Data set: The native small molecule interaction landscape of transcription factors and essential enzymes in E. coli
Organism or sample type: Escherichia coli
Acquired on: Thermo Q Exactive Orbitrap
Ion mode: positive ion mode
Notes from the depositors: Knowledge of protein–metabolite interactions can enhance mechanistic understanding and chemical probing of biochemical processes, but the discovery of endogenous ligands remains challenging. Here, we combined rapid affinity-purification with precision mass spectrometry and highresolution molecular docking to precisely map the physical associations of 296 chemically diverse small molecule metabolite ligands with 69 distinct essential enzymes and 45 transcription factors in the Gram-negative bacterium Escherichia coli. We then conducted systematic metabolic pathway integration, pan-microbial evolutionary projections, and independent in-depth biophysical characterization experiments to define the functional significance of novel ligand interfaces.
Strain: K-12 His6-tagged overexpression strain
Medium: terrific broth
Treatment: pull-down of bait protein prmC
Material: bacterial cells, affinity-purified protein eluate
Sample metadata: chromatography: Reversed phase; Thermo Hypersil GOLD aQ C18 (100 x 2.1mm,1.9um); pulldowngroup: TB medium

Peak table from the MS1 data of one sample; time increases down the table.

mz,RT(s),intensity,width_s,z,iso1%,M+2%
290.882,11,4.1e4,21,-,-,-
237.865,11,3.4e4,15,-,-,-
293.243,11,3.2e4,10,-,-,-
262.076,12,3.8e4,19,-,-,-
236.092,12,2.7e4,10,-,-,-
498.793,15,3.8e4,17,-,-,-
130.987,16,3.2e4,6,-,-,-
248.888,18,3.8e4,6,-,-,-
877.816,20,3.0e4,14,-,-,-
156.954,20,2.7e4,10,-,-,-
504.082,20,2.1e4,10,-,-,-
208.896,20,2.1e4,6,-,-,-
203.243,21,8.4e4,10,-,-,-
260.091,21,3.3e4,8,-,-,-
268.248,22,3.3e4,6,-,-,-
189.016,24,2.4e4,10,-,-,-
134.117,25,6.1e4,23,-,-,-
296.917,25,3.5e4,10,-,-,-
366.849,25,3.4e4,13,-,-,-
146.925,25,3.3e4,8,-,-,-
704.827,25,2.1e4,14,-,-,-
280.087,27,3.8e4,18,-,-,-
323.172,27,3.4e4,24,-,-,-
393.827,27,2.9e4,10,-,-,-
352.827,29,4.2e4,8,-,-,-
403.980,33,3.2e4,21,-,-,-
332.146,34,4.3e4,14,-,-,-
162.148,34,3.3e4,10,-,-,-
359.144,35,4.6e4,24,-,-,-
279.179,35,4.2e4,32,-,-,-
248.128,35,3.2e4,30,-,-,-
149.024,35,2.8e4,21,-,-,-
116.107,36,4.7e4,45,-,-,-
120.123,36,3.4e4,19,-,-,-
144.138,36,3.4e4,32,-,-,-
201.232,36,3.3e4,14,-,-,-
204.251,38,7.2e4,33,-,-,-
182.897,38,2.6e4,9,-,-,-
105.131,38,2.4e4,13,-,-,-
224.256,39,3.1e4,18,-,-,-
